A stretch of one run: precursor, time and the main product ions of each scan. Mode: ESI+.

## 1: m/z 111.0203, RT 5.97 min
m/z 70.9423 (rel. int. 31); 77.9989 (rel. int. 201); 83.0606 (rel. int. 25); 87.0042 (rel. int. 999); 88.0044 (rel. int. 557); 89.0023 (rel. int. 111); 90.9478 (rel. int. 29); 93.0446 (rel. int. 27); 96.0095 (rel. int. 134); 97.0098 (rel. int. 310); 98.0076 (rel. int. 27).

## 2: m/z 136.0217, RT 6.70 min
m/z 52.0340 (rel. int. 29); 64.9422 (rel. int. 33); 67.0552 (rel. int. 46); 81.0705 (rel. int. 38); 95.0853 (rel. int. 44); 107.0859 (rel. int. 57); 118.0635 (rel. int. 35); 127.1596 (rel. int. 34); 136.0220 (rel. int. 999).

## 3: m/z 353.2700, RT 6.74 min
m/z 54.9724 (rel. int. 32); 59.9285 (rel. int. 25); 76.9692 (rel. int. 27); 85.9586 (rel. int. 28); 104.9431 (rel. int. 34); 132.0665 (rel. int. 30); 199.0196 (rel. int. 34); 299.2866 (rel. int. 32); 305.0546 (rel. int. 32); 321.2600 (rel. int. 103); 353.2664 (rel. int. 999).

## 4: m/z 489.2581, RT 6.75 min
m/z 80.9483 (rel. int. 46); 82.9457 (rel. int. 78); 83.1016 (rel. int. 26); 90.9770 (rel. int. 242); 171.0975 (rel. int. 34); 347.9008 (rel. int. 32); 421.2704 (rel. int. 999); 422.2746 (rel. int. 124); 489.2582 (rel. int. 166).

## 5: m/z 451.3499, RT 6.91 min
m/z 75.0267 (rel. int. 445); 81.0703 (rel. int. 44); 92.0529 (rel. int. 116); 151.0765 (rel. int. 57); 300.2376 (rel. int. 58); 375.0437 (rel. int. 73); 400.3292 (rel. int. 52); 451.3522 (rel. int. 999).

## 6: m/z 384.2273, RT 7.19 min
m/z 59.9903 (rel. int. 31); 109.0919 (rel. int. 39); 186.0663 (rel. int. 73); 221.1518 (rel. int. 585); 320.2578 (rel. int. 48); 343.2226 (rel. int. 287); 361.1148 (rel. int. 54); 376.7587 (rel. int. 53); 384.2276 (rel. int. 999).

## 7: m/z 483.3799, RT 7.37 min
m/z 58.0425 (rel. int. 19); 64.9778 (rel. int. 29); 139.0274 (rel. int. 22); 176.7864 (rel. int. 23); 193.1199 (rel. int. 179); 278.8957 (rel. int. 23); 313.2512 (rel. int. 116); 314.2550 (rel. int. 27); 331.2601 (rel. int. 152); 400.0940 (rel. int. 23); 483.3850 (rel. int. 999).

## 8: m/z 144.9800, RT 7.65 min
m/z 62.9295 (rel. int. 173); 103.9557 (rel. int. 116); 121.9663 (rel. int. 999); 144.9823 (rel. int. 59).

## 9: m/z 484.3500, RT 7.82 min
m/z 64.9781 (rel. int. 139); 119.9015 (rel. int. 56); 276.1938 (rel. int. 61); 290.0412 (rel. int. 69); 321.2780 (rel. int. 404); 387.2908 (rel. int. 69); 484.3496 (rel. int. 999).

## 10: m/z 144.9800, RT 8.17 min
m/z 62.9295 (rel. int. 190); 103.9556 (rel. int. 112); 121.9663 (rel. int. 999); 144.9823 (rel. int. 55).

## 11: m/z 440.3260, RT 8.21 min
m/z 79.0287 (rel. int. 11); 90.9768 (rel. int. 56); 158.0339 (rel. int. 169); 305.2818 (rel. int. 81); 440.3267 (rel. int. 999).

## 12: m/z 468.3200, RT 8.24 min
m/z 91.0571 (rel. int. 56); 102.9654 (rel. int. 51); 181.1866 (rel. int. 62); 187.0365 (rel. int. 90); 319.2617 (rel. int. 201); 468.3203 (rel. int. 999).

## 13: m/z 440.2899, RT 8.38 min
m/z 90.9768 (rel. int. 117); 158.9645 (rel. int. 61); 160.2110 (rel. int. 54); 175.0202 (rel. int. 50); 184.1449 (rel. int. 53); 291.2302 (rel. int. 355); 440.2885 (rel. int. 999).

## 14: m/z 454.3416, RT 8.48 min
m/z 172.0501 (rel. int. 140); 213.0895 (rel. int. 16); 305.2821 (rel. int. 134); 454.3422 (rel. int. 999).

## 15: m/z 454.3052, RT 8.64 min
m/z 88.1067 (rel. int. 41); 96.9147 (rel. int. 45); 96.9214 (rel. int. 40); 182.8944 (rel. int. 69); 186.0662 (rel. int. 55); 291.2309 (rel. int. 425); 303.7317 (rel. int. 52); 387.2517 (rel. int. 56); 454.2993 (rel. int. 999).

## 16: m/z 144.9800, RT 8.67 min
m/z 62.9295 (rel. int. 183); 103.9557 (rel. int. 110); 121.9663 (rel. int. 999); 144.9823 (rel. int. 56).

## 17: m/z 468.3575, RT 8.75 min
m/z 56.9725 (rel. int. 19); 107.0204 (rel. int. 25); 142.9913 (rel. int. 23); 186.0656 (rel. int. 143); 283.7171 (rel. int. 28); 305.2822 (rel. int. 98); 329.6624 (rel. int. 24); 373.7681 (rel. int. 25); 468.3579 (rel. int. 999).

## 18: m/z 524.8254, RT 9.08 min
m/z 184.8891 (rel. int. 999); 198.2088 (rel. int. 44); 199.9083 (rel. int. 51); 252.8771 (rel. int. 742); 253.8762 (rel. int. 89); 320.8645 (rel. int. 362); 365.3082 (rel. int. 56); 464.2196 (rel. int. 57).

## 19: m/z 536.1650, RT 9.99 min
m/z 73.0471 (rel. int. 118); 91.0575 (rel. int. 194); 149.0452 (rel. int. 172); 167.0558 (rel. int. 440); 195.9707 (rel. int. 124); 221.0854 (rel. int. 20); 223.0640 (rel. int. 35); 225.0435 (rel. int. 72); 239.0952 (rel. int. 76); 263.9581 (rel. int. 103); 281.0504 (rel. int. 129); 283.0311 (rel. int. 36); 299.0617 (rel. int. 999); 300.0618 (rel. int. 120); 331.9459 (rel. int. 35); 344.9761 (rel. int. 103); 359.0278 (rel. int. 69); 415.0362 (rel. int. 90).

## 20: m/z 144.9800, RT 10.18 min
m/z 62.9295 (rel. int. 173); 103.9557 (rel. int. 112); 121.9663 (rel. int. 999); 144.9824 (rel. int. 50).

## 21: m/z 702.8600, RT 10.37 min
m/z 55.0728 (rel. int. 29); 71.0172 (rel. int. 36); 71.0256 (rel. int. 37); 80.8683 (rel. int. 41); 90.9768 (rel. int. 631); 158.9646 (rel. int. 559); 226.9516 (rel. int. 999); 362.9265 (rel. int. 62); 403.0256 (rel. int. 45); 415.7371 (rel. int. 49).

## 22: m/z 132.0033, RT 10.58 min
m/z 62.9297 (rel. int. 35); 83.9607 (rel. int. 37); 88.0045 (rel. int. 999); 89.0022 (rel. int. 362); 90.9769 (rel. int. 739); 91.0542 (rel. int. 53); 97.0097 (rel. int. 387); 98.0075 (rel. int. 97); 100.0139 (rel. int. 60); 115.9640 (rel. int. 169); 121.9666 (rel. int. 41).

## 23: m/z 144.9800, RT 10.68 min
m/z 62.9296 (rel. int. 170); 103.9557 (rel. int. 105); 121.9664 (rel. int. 999); 144.9825 (rel. int. 57).

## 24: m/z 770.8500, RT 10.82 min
m/z 90.9769 (rel. int. 556); 106.1242 (rel. int. 61); 139.1716 (rel. int. 70); 158.9647 (rel. int. 527); 174.8958 (rel. int. 82); 226.9518 (rel. int. 999); 337.0763 (rel. int. 75); 362.9236 (rel. int. 110); 407.0242 (rel. int. 81).

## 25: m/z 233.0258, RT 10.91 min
m/z 71.9069 (rel. int. 54); 87.9771 (rel. int. 565); 104.0084 (rel. int. 999); 147.0146 (rel. int. 312).

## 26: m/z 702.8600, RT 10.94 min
m/z 59.0497 (rel. int. 81); 90.9768 (rel. int. 616); 112.8816 (rel. int. 45); 130.1178 (rel. int. 44); 158.9643 (rel. int. 539); 226.9516 (rel. int. 999); 274.0312 (rel. int. 49); 337.1868 (rel. int. 46); 362.9266 (rel. int. 91).

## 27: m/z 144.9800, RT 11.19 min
m/z 62.9295 (rel. int. 183); 103.9557 (rel. int. 109); 121.9663 (rel. int. 999); 144.9823 (rel. int. 54).

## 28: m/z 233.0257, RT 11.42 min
m/z 87.9771 (rel. int. 623); 104.0083 (rel. int. 999); 105.0037 (rel. int. 64); 122.9072 (rel. int. 54); 147.0141 (rel. int. 296).

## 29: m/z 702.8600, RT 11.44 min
m/z 90.9767 (rel. int. 701); 158.9644 (rel. int. 611); 226.9519 (rel. int. 999); 309.3207 (rel. int. 47); 362.9256 (rel. int. 75); 534.7045 (rel. int. 58).

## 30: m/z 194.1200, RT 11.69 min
m/z 58.0656 (rel. int. 236); 98.0637 (rel. int. 40); 135.0441 (rel. int. 537); 135.1167 (rel. int. 48); 194.1177 (rel. int. 999).

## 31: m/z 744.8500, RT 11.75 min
m/z 64.9779 (rel. int. 474); 90.9771 (rel. int. 23); 200.9524 (rel. int. 999); 226.9520 (rel. int. 29); 336.9276 (rel. int. 228); 404.9162 (rel. int. 28).

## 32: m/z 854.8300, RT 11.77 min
m/z 50.9284 (rel. int. 23); 64.9779 (rel. int. 381); 65.0824 (rel. int. 38); 90.9767 (rel. int. 216); 129.0445 (rel. int. 28); 158.9643 (rel. int. 67); 174.9533 (rel. int. 999); 200.9523 (rel. int. 681); 226.9522 (rel. int. 74); 242.9402 (rel. int. 241); 310.9274 (rel. int. 517); 378.9162 (rel. int. 331); 446.9087 (rel. int. 47); 506.0559 (rel. int. 35); 549.3370 (rel. int. 32); 631.1198 (rel. int. 32); 668.4608 (rel. int. 35); 833.6098 (rel. int. 36).

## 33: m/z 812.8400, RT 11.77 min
m/z 64.9779 (rel. int. 517); 90.9768 (rel. int. 160); 158.9642 (rel. int. 94); 200.9525 (rel. int. 999); 226.9518 (rel. int. 82); 336.9274 (rel. int. 299); 404.9153 (rel. int. 74); 509.1635 (rel. int. 20).

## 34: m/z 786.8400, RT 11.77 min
m/z 64.9778 (rel. int. 417); 76.9029 (rel. int. 43); 90.9770 (rel. int. 87); 105.9599 (rel. int. 40); 142.9665 (rel. int. 40); 158.9647 (rel. int. 69); 174.9532 (rel. int. 999); 200.9527 (rel. int. 523); 236.9102 (rel. int. 38); 242.9402 (rel. int. 153); 264.1970 (rel. int. 44); 310.9274 (rel. int. 499); 378.9153 (rel. int. 271); 434.9055 (rel. int. 42); 722.6279 (rel. int. 49).

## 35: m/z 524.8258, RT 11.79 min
m/z 64.9781 (rel. int. 25); 184.8892 (rel. int. 999); 185.8887 (rel. int. 22); 252.8766 (rel. int. 799); 253.8771 (rel. int. 21); 320.8636 (rel. int. 446).

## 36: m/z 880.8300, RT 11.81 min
m/z 64.9779 (rel. int. 472); 90.9765 (rel. int. 134); 90.9879 (rel. int. 34); 158.9637 (rel. int. 138); 200.9524 (rel. int. 999); 226.9516 (rel. int. 75); 330.9297 (rel. int. 48); 336.9279 (rel. int. 218); 343.2890 (rel. int. 41); 404.9146 (rel. int. 58); 542.0666 (rel. int. 53); 735.7513 (rel. int. 44); 808.3179 (rel. int. 49).

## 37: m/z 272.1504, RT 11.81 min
m/z 64.9780 (rel. int. 62); 80.9519 (rel. int. 61); 124.0872 (rel. int. 466); 148.0869 (rel. int. 439); 189.1135 (rel. int. 266); 190.0986 (rel. int. 69); 212.2378 (rel. int. 83); 213.1143 (rel. int. 394); 213.1328 (rel. int. 67); 214.0986 (rel. int. 85); 230.1408 (rel. int. 497); 231.1246 (rel. int. 225); 254.1415 (rel. int. 85); 254.2470 (rel. int. 190); 272.1485 (rel. int. 999).

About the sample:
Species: Rattus norvegicus
Acquired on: Q Exactive
Preparation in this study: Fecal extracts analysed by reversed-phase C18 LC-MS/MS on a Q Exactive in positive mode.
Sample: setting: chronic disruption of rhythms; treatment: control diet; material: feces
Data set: ONR Primary - Rat - fecal
Tags: ONR, Stool, metabolomics, sleep, GNPS
